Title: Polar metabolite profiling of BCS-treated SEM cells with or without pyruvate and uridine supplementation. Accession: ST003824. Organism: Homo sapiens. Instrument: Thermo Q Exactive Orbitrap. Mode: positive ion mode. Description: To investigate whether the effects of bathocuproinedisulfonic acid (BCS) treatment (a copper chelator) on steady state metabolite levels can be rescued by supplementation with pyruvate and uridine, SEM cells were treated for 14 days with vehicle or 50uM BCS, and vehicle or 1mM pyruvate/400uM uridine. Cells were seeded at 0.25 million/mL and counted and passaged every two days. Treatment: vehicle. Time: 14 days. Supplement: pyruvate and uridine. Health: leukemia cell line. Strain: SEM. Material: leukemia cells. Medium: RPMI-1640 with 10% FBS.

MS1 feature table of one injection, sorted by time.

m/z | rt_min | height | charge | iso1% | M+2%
863.553 | 1.76 | 1.7e5 | - | - | -
105.032 | 1.78 | 6.1e5 | - | - | -
85.393 | 1.78 | 5.9e5 | - | - | -
882.595 | 1.78 | 5.8e5 | 1 | 44 | -
716.516 | 1.78 | 5.4e5 | - | - | -
648.624 | 1.78 | 5.1e5 | - | - | -
691.306 | 1.78 | 4.5e5 | - | - | -
89.952 | 1.78 | 4.3e5 | - | - | -
429.287 | 1.78 | 4.1e5 | - | - | -
637.300 | 1.78 | 4.0e5 | - | - | -
884.605 | 1.78 | 2.9e5 | - | - | -
684.195 | 1.78 | 2.9e5 | - | - | -
83.616 | 1.78 | 2.6e5 | - | - | -
85.505 | 1.78 | 2.5e5 | - | - | -
89.617 | 1.78 | 2.4e5 | - | - | -
866.649 | 1.78 | 2.3e5 | - | - | -
728.551 | 1.78 | 2.2e5 | - | - | -
573.205 | 1.78 | 1.9e5 | - | - | -
371.313 | 1.78 | 1.6e5 | - | - | -
354.335 | 1.81 | 5.9e5 | - | - | -
818.597 | 1.81 | 5.9e5 | 1 | 61 | -
87.175 | 1.81 | 5.3e5 | - | - | -
87.062 | 1.81 | 4.0e5 | - | - | -
738.537 | 1.81 | 3.7e5 | - | - | -
92.956 | 1.81 | 3.6e5 | - | - | -
82.950 | 1.81 | 3.5e5 | - | - | -
92.508 | 1.81 | 3.5e5 | - | - | -
90.289 | 1.81 | 3.1e5 | - | - | -
886.620 | 1.81 | 2.9e5 | - | - | -
82.727 | 1.81 | 2.1e5 | - | - | -
198.185 | 1.81 | 1.8e5 | - | - | -
81.617 | 1.81 | 1.8e5 | - | - | -
92.620 | 1.81 | 1.8e5 | - | - | -
90.401 | 1.81 | 1.5e5 | - | - | -
824.644 | 1.83 | 5.9e5 | - | - | -
864.632 | 1.83 | 5.9e5 | - | - | -
87.397 | 1.83 | 5.8e5 | - | - | -
466.173 | 1.83 | 5.2e5 | - | - | -
702.535 | 1.83 | 5.2e5 | - | - | -
392.252 | 1.83 | 5.0e5 | - | - | -
89.953 | 1.83 | 5.0e5 | - | - | -
749.575 | 1.83 | 4.4e5 | - | - | -
742.568 | 1.83 | 4.1e5 | - | - | -
820.577 | 1.83 | 4.1e5 | - | - | -
505.410 | 1.83 | 3.9e5 | - | - | -
92.732 | 1.83 | 3.5e5 | - | - | -
84.731 | 1.83 | 3.4e5 | - | - | -
88.512 | 1.83 | 2.5e5 | - | - | -
83.062 | 1.83 | 2.1e5 | - | - | -
85.397 | 1.83 | 2.1e5 | - | - | -
87.846 | 1.83 | 1.8e5 | - | - | -
81.505 | 1.86 | 6.3e5 | - | - | -
754.527 | 1.86 | 5.9e5 | 1 | 75 | -
678.498 | 1.86 | 4.9e5 | - | - | -
437.371 | 1.86 | 4.3e5 | 1 | 44 | -
826.623 | 1.86 | 3.7e5 | - | - | -
449.347 | 1.86 | 3.5e5 | - | - | -
78.503 | 1.86 | 3.2e5 | - | - | -
449.147 | 1.86 | 3.0e5 | - | - | -
88.288 | 1.86 | 2.5e5 | - | - | -
85.841 | 1.86 | 2.1e5 | - | - | -
275.112 | 1.88 | 5.7e5 | - | - | -
368.261 | 1.88 | 5.1e5 | - | - | -
841.637 | 1.88 | 4.0e5 | 1 | 65 | -
303.230 | 1.88 | 4.0e5 | - | - | -
81.392 | 1.88 | 3.6e5 | - | - | -
409.278 | 1.88 | 3.5e5 | - | - | -
84.732 | 1.88 | 3.3e5 | - | - | -
84.283 | 1.88 | 3.3e5 | - | - | -
778.531 | 1.88 | 2.6e5 | - | - | -
82.955 | 1.88 | 2.5e5 | - | - | -
331.000 | 1.88 | 2.2e5 | - | - | -
86.065 | 1.88 | 2.1e5 | - | - | -
205.085 | 1.88 | 1.8e5 | - | - | -
397.176 | 1.91 | 6.0e5 | - | - | -
294.226 | 1.91 | 5.5e5 | - | - | -
319.225 | 1.91 | 5.3e5 | - | - | -
277.199 | 1.91 | 4.4e5 | - | - | -
343.186 | 1.91 | 4.3e5 | - | - | -
291.252 | 1.91 | 3.7e5 | - | - | -
432.235 | 1.91 | 3.7e5 | - | - | -
308.278 | 1.91 | 3.6e5 | - | - | -
415.209 | 1.91 | 3.3e5 | - | - | -
281.173 | 1.91 | 3.1e5 | - | - | -
729.584 | 1.91 | 2.9e5 | - | - | -
78.779 | 1.91 | 2.3e5 | - | - | -
205.158 | 1.93 | 5.1e5 | - | - | -
265.179 | 1.93 | 4.1e5 | - | - | -
277.236 | 1.93 | 3.4e5 | - | - | -
255.122 | 1.93 | 3.3e5 | - | - | -
439.350 | 1.93 | 2.7e5 | - | - | -
267.194 | 1.93 | 2.6e5 | - | - | -
243.182 | 1.93 | 2.6e5 | - | - | -
251.199 | 1.93 | 2.5e5 | - | - | -
384.293 | 1.95 | 5.9e5 | - | - | -
279.179 | 1.95 | 4.6e5 | - | - | -
78.285 | 1.95 | 4.5e5 | - | - | -
802.622 | 1.95 | 4.2e5 | - | - | -
310.221 | 1.95 | 3.7e5 | - | - | -
233.174 | 1.95 | 3.5e5 | - | - | -
115.075 | 1.95 | 3.3e5 | - | - | -
460.201 | 1.95 | 3.3e5 | - | - | -
181.122 | 1.95 | 3.3e5 | - | - | -
165.081 | 1.95 | 3.2e5 | - | - | -
195.137 | 1.95 | 3.0e5 | - | - | -
296.205 | 1.95 | 2.8e5 | - | - | -
292.109 | 1.95 | 2.8e5 | - | - | -
256.226 | 1.95 | 2.6e5 | - | - | -
324.236 | 1.95 | 2.5e5 | - | - | -
193.122 | 1.95 | 1.5e5 | - | - | -
280.135 | 1.98 | 6.2e5 | 1 | 25 | -
501.113 | 1.98 | 5.7e5 | 1 | 29 | -
191.164 | 1.98 | 5.4e5 | - | - | -
278.093 | 1.98 | 5.3e5 | - | - | -
717.584 | 1.98 | 5.2e5 | - | - | -
101.059 | 1.98 | 5.1e5 | - | - | -
370.277 | 1.98 | 4.9e5 | - | - | -
235.153 | 1.98 | 4.9e5 | - | - | -
260.163 | 1.98 | 4.4e5 | - | - | -
175.148 | 1.98 | 4.2e5 | - | - | -
359.147 | 1.98 | 4.1e5 | - | - | -
290.170 | 1.98 | 3.4e5 | - | - | -
249.184 | 1.98 | 2.7e5 | - | - | -
256.154 | 1.98 | 2.4e5 | - | - | -
316.210 | 1.98 | 2.3e5 | - | - | -
541.145 | 1.98 | 2.0e5 | - | - | -
179.143 | 1.98 | 1.5e5 | - | - | -
139.111 | 1.98 | 1.5e5 | - | - | -
787.658 | 2.00 | 5.1e5 | - | - | -
326.252 | 2.00 | 5.0e5 | - | - | -
167.106 | 2.00 | 4.9e5 | - | - | -
972.724 | 2.00 | 4.7e5 | - | - | -
117.091 | 2.00 | 4.2e5 | - | - | -
269.138 | 2.00 | 3.2e5 | - | - | -
331.116 | 2.00 | 2.9e5 | - | - | -
173.080 | 2.00 | 2.9e5 | - | - | -
315.226 | 2.00 | 2.8e5 | - | - | -
502.291 | 2.00 | 2.8e5 | - | - | -
255.158 | 2.00 | 2.7e5 | - | - | -
185.117 | 2.00 | 2.7e5 | - | - | -
197.153 | 2.00 | 2.5e5 | - | - | -
286.248 | 2.00 | 2.0e5 | - | - | -
243.158 | 2.00 | 1.5e5 | - | - | -
366.152 | 2.03 | 5.7e5 | - | - | -
211.169 | 2.03 | 5.7e5 | - | - | -
193.158 | 2.03 | 5.2e5 | - | - | -
487.097 | 2.03 | 4.4e5 | - | - | -
221.138 | 2.03 | 3.5e5 | - | - | -
330.335 | 2.03 | 3.3e5 | - | - | -
225.148 | 2.03 | 2.8e5 | - | - | -
137.096 | 2.03 | 2.8e5 | - | - | -
500.303 | 2.03 | 2.3e5 | - | - | -
249.169 | 2.03 | 2.0e5 | - | - | -
207.158 | 2.05 | 5.3e5 | - | - | -
241.169 | 2.05 | 5.1e5 | - | - | -
91.054 | 2.05 | 4.3e5 | - | - | -
200.164 | 2.05 | 3.7e5 | - | - | -
482.322 | 2.05 | 3.7e5 | - | - | -
373.059 | 2.05 | 3.4e5 | - | - | -
397.303 | 2.05 | 3.1e5 | - | - | -
517.329 | 2.05 | 3.0e5 | - | - | -
464.280 | 2.05 | 3.0e5 | - | - | -
510.353 | 2.05 | 2.6e5 | - | - | -
153.090 | 2.05 | 2.5e5 | - | - | -
544.339 | 2.05 | 2.4e5 | - | - | -
508.374 | 2.05 | 2.2e5 | - | - | -
169.085 | 2.05 | 2.1e5 | - | - | -
139.075 | 2.05 | 2.1e5 | - | - | -
321.017 | 2.05 | 2.0e5 | - | - | -
285.093 | 2.05 | 1.7e5 | - | - | -
172.169 | 2.05 | 1.6e5 | - | - | -
207.137 | 2.05 | 1.5e5 | - | - | -
205.085 | 2.05 | 1.3e5 | - | - | -
328.108 | 2.05 | 1.2e5 | - | - | -
352.130 | 2.08 | 6.3e5 | - | - | -
473.081 | 2.08 | 6.0e5 | 1 | 31 | -
114.037 | 2.08 | 4.4e5 | - | - | -
123.080 | 2.08 | 4.0e5 | - | - | -
233.078 | 2.08 | 3.5e5 | - | - | -
312.237 | 2.08 | 3.2e5 | - | - | -
234.133 | 2.08 | 2.8e5 | - | - | -
117.054 | 2.08 | 2.7e5 | - | - | -
312.113 | 2.08 | 2.3e5 | - | - | -
788.666 | 2.08 | 2.3e5 | - | - | -
288.216 | 2.08 | 2.2e5 | - | - | -
510.390 | 2.08 | 2.1e5 | - | - | -
532.438 | 2.08 | 1.9e5 | - | - | -
113.107 | 2.08 | 1.7e5 | - | - | -
210.148 | 2.08 | 1.6e5 | - | - | -
297.216 | 2.08 | 1.6e5 | - | - | -
125.096 | 2.08 | 1.4e5 | - | - | -
258.205 | 2.10 | 5.3e5 | - | - | -
281.194 | 2.10 | 4.4e5 | - | - | -
608.383 | 2.10 | 2.2e5 | - | - | -
186.148 | 2.10 | 1.9e5 | - | - | -
229.143 | 2.10 | 1.3e5 | - | - | -
298.184 | 2.10 | 1.1e5 | - | - | -
520.331 | 2.13 | 5.6e5 | - | - | -
191.127 | 2.13 | 3.6e5 | - | - | -
564.355 | 2.13 | 3.0e5 | - | - | -
230.117 | 2.13 | 2.5e5 | - | - | -
223.117 | 2.13 | 2.3e5 | - | - | -
199.169 | 2.13 | 2.1e5 | - | - | -
226.198 | 2.13 | 1.8e5 | - | - | -
164.106 | 2.13 | 1.6e5 | - | - | -
168.138 | 2.13 | 1.3e5 | - | - | -
274.273 | 2.15 | 5.5e5 | - | - | -
183.101 | 2.15 | 3.9e5 | - | - | -
174.112 | 2.15 | 2.3e5 | - | - | -
155.106 | 2.15 | 2.0e5 | - | - | -
300.288 | 2.15 | 2.0e5 | - | - | -
274.200 | 2.15 | 1.8e5 | - | - | -
371.324 | 2.15 | 1.6e5 | - | - | -
230.138 | 2.15 | 1.6e5 | - | - | -
310.109 | 2.15 | 1.5e5 | - | - | -
513.113 | 2.15 | 1.4e5 | - | - | -
146.117 | 2.15 | 1.2e5 | - | - | -
230.247 | 2.15 | 1.2e5 | - | - | -
109.101 | 2.15 | 1.2e5 | - | - | -
184.111 | 2.15 | 1.2e5 | - | - | -
245.174 | 2.18 | 5.3e5 | - | - | -
227.177 | 2.18 | 3.9e5 | - | - | -
124.112 | 2.18 | 3.9e5 | - | - | -
294.154 | 2.18 | 3.8e5 | - | - | -
277.127 | 2.18 | 3.6e5 | - | - | -
173.132 | 2.18 | 3.5e5 | - | - | -
138.127 | 2.18 | 3.5e5 | - | - | -
202.180 | 2.18 | 3.2e5 | - | - | -
413.020 | 2.18 | 2.5e5 | - | - | -
191.142 | 2.18 | 2.5e5 | - | - | -
282.145 | 2.18 | 2.5e5 | - | - | -
345.284 | 2.18 | 2.4e5 | - | - | -
299.195 | 2.18 | 2.4e5 | - | - | -
346.154 | 2.18 | 2.3e5 | - | - | -
245.187 | 2.18 | 2.3e5 | - | - | -
142.122 | 2.18 | 1.8e5 | - | - | -
395.993 | 2.18 | 1.8e5 | - | - | -
149.117 | 2.18 | 1.7e5 | - | - | -
491.038 | 2.18 | 1.6e5 | - | - | -
190.158 | 2.18 | 1.5e5 | - | - | -
290.268 | 2.18 | 9.5e4 | - | - | -
196.117 | 2.20 | 2.9e5 | - | - | -
238.044 | 2.20 | 2.6e5 | - | - | -
414.298 | 2.20 | 2.3e5 | - | - | -
247.087 | 2.20 | 2.3e5 | - | - | -
72.044 | 2.20 | 1.6e5 | - | - | -
83.085 | 2.20 | 1.6e5 | - | - | -
123.099 | 2.20 | 1.4e5 | - | - | -
343.293 | 2.23 | 6.2e5 | - | - | -
223.153 | 2.23 | 4.5e5 | - | - | -
450.319 | 2.23 | 3.8e5 | - | - | -
432.308 | 2.23 | 3.6e5 | - | - | -
164.073 | 2.23 | 2.6e5 | - | - | -
517.119 | 2.23 | 2.6e5 | - | - | -
156.138 | 2.23 | 2.2e5 | - | - | -
185.128 | 2.23 | 1.7e5 | - | - | -
208.111 | 2.23 | 1.7e5 | - | - | -
327.981 | 2.23 | 1.5e5 | - | - | -
158.096 | 2.23 | 1.2e5 | - | - | -
273.216 | 2.25 | 3.2e5 | - | - | -
165.112 | 2.25 | 2.6e5 | - | - | -
165.102 | 2.25 | 1.9e5 | - | - | -
499.097 | 2.25 | 1.8e5 | - | - | -
267.180 | 2.25 | 1.7e5 | - | - | -
229.190 | 2.25 | 1.6e5 | - | - | -
200.128 | 2.25 | 1.5e5 | - | - | -
153.102 | 2.25 | 1.4e5 | - | - | -
253.164 | 2.25 | 1.4e5 | - | - | -
516.007 | 2.28 | 6.0e5 | - | - | -
451.060 | 2.28 | 4.1e5 | - | - | -
288.227 | 2.28 | 3.5e5 | - | - | -
327.199 | 2.28 | 2.6e5 | - | - | -
219.112 | 2.28 | 2.3e5 | - | - | -
202.086 | 2.28 | 1.7e5 | - | - | -
155.117 | 2.28 | 1.5e5 | - | - | -
159.112 | 2.28 | 1.2e5 | - | - | -
198.112 | 2.28 | 1.2e5 | - | - | -
128.070 | 2.28 | 1.0e5 | - | - | -
313.174 | 2.28 | 9.3e4 | - | - | -
111.091 | 2.28 | 9.0e4 | - | - | -
233.124 | 2.30 | 5.2e5 | - | - | -
251.175 | 2.30 | 5.0e5 | - | - | -
313.966 | 2.30 | 4.7e5 | - | - | -
179.127 | 2.30 | 4.6e5 | - | - | -
299.031 | 2.30 | 4.3e5 | - | - | -
243.098 | 2.30 | 4.2e5 | - | - | -
357.236 | 2.30 | 4.0e5 | - | - | -
265.164 | 2.30 | 3.7e5 | - | - | -
219.056 | 2.30 | 3.7e5 | - | - | -
518.003 | 2.30 | 3.1e5 | - | - | -
156.080 | 2.30 | 2.8e5 | - | - | -
149.132 | 2.30 | 2.4e5 | - | - | -
167.143 | 2.30 | 2.1e5 | - | - | -
152.107 | 2.30 | 1.8e5 | - | - | -
213.148 | 2.30 | 1.7e5 | - | - | -
227.211 | 2.30 | 1.7e5 | - | - | -
126.091 | 2.30 | 1.1e5 | - | - | -
151.075 | 2.30 | 1.1e5 | - | - | -
156.101 | 2.30 | 1.0e5 | - | - | -
177.127 | 2.30 | 7.8e4 | - | - | -
170.153 | 2.33 | 6.0e5 | - | - | -
325.101 | 2.33 | 5.7e5 | - | - | -
367.003 | 2.33 | 5.3e5 | - | - | -
262.150 | 2.33 | 5.1e5 | - | - | -
260.185 | 2.33 | 5.1e5 | - | - | -
174.148 | 2.33 | 4.9e5 | - | - | -
167.106 | 2.33 | 3.1e5 | - | - | -
135.116 | 2.33 | 3.1e5 | - | - | -
251.148 | 2.33 | 2.9e5 | - | - | -
209.138 | 2.33 | 2.7e5 | - | - | -
246.169 | 2.33 | 2.5e5 | - | - | -
305.155 | 2.33 | 2.5e5 | - | - | -
186.112 | 2.33 | 2.3e5 | - | - | -
298.163 | 2.33 | 2.2e5 | - | - | -
226.143 | 2.33 | 2.2e5 | - | - | -
144.138 | 2.33 | 2.2e5 | - | - | -
244.154 | 2.33 | 1.8e5 | - | - | -
136.075 | 2.33 | 1.7e5 | - | - | -
350.024 | 2.33 | 1.6e5 | - | - | -
154.122 | 2.33 | 1.6e5 | - | - | -
260.148 | 2.33 | 1.6e5 | - | - | -
202.118 | 2.33 | 1.5e5 | - | - | -
137.059 | 2.33 | 1.4e5 | - | - | -
128.107 | 2.33 | 1.4e5 | - | - | -
319.961 | 2.33 | 1.4e5 | - | - | -
225.148 | 2.33 | 1.2e5 | - | - | -
274.164 | 2.33 | 1.2e5 | - | - | -
125.107 | 2.33 | 1.2e5 | - | - | -
140.107 | 2.33 | 1.2e5 | - | - | -
280.099 | 2.33 | 1.1e5 | - | - | -
185.117 | 2.33 | 1.1e5 | - | - | -
168.101 | 2.33 | 1.1e5 | - | - | -
182.117 | 2.33 | 1.1e5 | - | - | -
151.086 | 2.33 | 1.0e5 | - | - | -
228.122 | 2.33 | 8.9e4 | - | - | -
253.154 | 2.33 | 7.4e4 | - | - | -
133.086 | 2.35 | 6.4e5 | - | - | -
242.174 | 2.35 | 5.6e5 | - | - | -
404.073 | 2.35 | 5.2e5 | - | - | -
177.112 | 2.35 | 4.4e5 | - | - | -
470.066 | 2.35 | 4.2e5 | - | - | -
183.112 | 2.35 | 2.6e5 | - | - | -
437.045 | 2.35 | 1.8e5 | - | - | -
568.988 | 2.35 | 1.7e5 | - | - | -
137.071 | 2.35 | 1.6e5 | - | - | -
160.133 | 2.35 | 1.4e5 | - | - | -
132.102 | 2.35 | 1.2e5 | - | - | -
163.122 | 2.35 | 1.2e5 | - | - | -
142.086 | 2.35 | 9.4e4 | - | - | -
184.133 | 2.38 | 3.4e5 | - | - | -
283.029 | 2.38 | 1.7e5 | - | - | -
129.102 | 2.38 | 1.7e5 | - | - | -
202.143 | 2.38 | 1.6e5 | - | - | -
231.169 | 2.38 | 1.4e5 | - | - | -
213.087 | 2.38 | 1.1e5 | - | - | -
119.089 | 2.38 | 9.0e4 | - | - | -
159.185 | 2.38 | 8.3e4 | - | - | -
761.984 | 2.38 | 8.0e4 | - | - | -
354.335 | 2.40 | 7.3e4 | - | - | -
139.123 | 2.43 | 1.7e5 | - | - | -
797.579 | 2.43 | 6.4e4 | - | - | -
719.534 | 2.43 | 4.8e4 | - | - | -
234.076 | 2.45 | 2.6e5 | - | - | -
227.175 | 2.45 | 8.7e4 | - | - | -
139.086 | 2.48 | 1.9e5 | - | - | -
286.054 | 2.48 | 7.4e4 | - | - | -
174.204 | 2.48 | 5.9e4 | - | - | -
187.144 | 2.48 | 5.6e4 | - | - | -
974.740 | 2.48 | 4.9e4 | - | - | -
482.403 | 2.48 | 4.7e4 | - | - | -
242.284 | 2.48 | 4.3e4 | - | - | -
199.071 | 2.48 | 4.0e4 | - | - | -
214.107 | 2.50 | 3.4e5 | - | - | -
216.122 | 2.50 | 1.8e5 | - | - | -
270.096 | 2.50 | 9.9e4 | - | - | -
221.055 | 2.50 | 7.3e4 | - | - | -
190.097 | 2.50 | 7.3e4 | - | - | -
261.047 | 2.50 | 7.2e4 | - | - | -
314.179 | 2.50 | 7.1e4 | - | - | -
248.169 | 2.50 | 6.6e4 | - | - | -
314.158 | 2.50 | 4.4e4 | - | - | -
256.092 | 2.53 | 2.3e5 | - | - | -
121.076 | 2.53 | 2.2e5 | - | - | -
160.075 | 2.53 | 6.4e4 | - | - | -
239.078 | 2.53 | 4.0e4 | - | - | -
181.026 | 2.55 | 3.0e5 | - | - | -
172.096 | 2.55 | 2.7e5 | - | - | -
124.075 | 2.55 | 2.5e5 | - | - | -
87.623 | 2.55 | 1.2e5 | - | - | -
198.052 | 2.55 | 9.9e4 | - | - | -
222.052 | 2.55 | 8.4e4 | - | - | -
276.195 | 2.55 | 8.3e4 | - | - | -
250.050 | 2.55 | 7.6e4 | - | - | -
360.360 | 2.55 | 6.4e4 | - | - | -
427.956 | 2.55 | 6.4e4 | - | - | -
172.071 | 2.55 | 4.5e4 | - | - | -
254.107 | 2.55 | 4.4e4 | - | - | -
250.999 | 2.55 | 4.2e4 | - | - | -
731.571 | 2.55 | 4.2e4 | - | - | -
782.594 | 2.55 | 4.1e4 | - | - | -
